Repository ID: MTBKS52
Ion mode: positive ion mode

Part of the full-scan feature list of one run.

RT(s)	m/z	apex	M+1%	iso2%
953	545.437	2.1e1	-	-
954	590.525	7.6e1	-	-
954	660.594	6.2e1	-	-
954	674.606	3.5e1	-	-
954	586.496	3.4e1	-	-
954	672.591	3.4e1	61	-
954	783.492	2.9e1	-	-
954	464.378	2.1e1	-	-
954	718.657	1.6e1	-	-
954	568.547	6.9e1	-	-
954	737.426	6.9e1	-	-
954	602.518	5.1e1	-	-
954	688.628	3.4e1	-	-
954	541.516	2.6e1	-	-
954	679.626	2.5e1	-	-
954	525.492	2.2e1	-	-
954	831.435	1.6e1	-	-
954	284.901	1.4e1	-	-
955	563.500	3.5e1	-	-
955	243.880	2.4e1	-	-
955	757.508	1.9e1	-	-
955	691.452	1.5e1	-	-
955	774.498	1.4e1	-	-
955	616.535	5.8e1	45	-
955	630.547	5.0e1	-	-
955	690.643	3.6e1	56	77
955	651.605	3.1e1	-	-
955	645.561	2.6e1	-	-
955	523.464	2.1e1	-	-
955	115.967	1.8e1	-	-
955	103.963	1.5e1	-	-
956	524.487	6.0e1	-	-
956	523.332	5.7e1	-	-
956	498.473	3.2e1	-	-
956	468.422	1.9e1	-	-
956	113.971	1.8e1	-	-
956	522.119	1.6e1	-	-
956	441.296	6.8e1	-	-
956	540.516	5.8e1	-	-
956	638.606	5.5e1	-	-
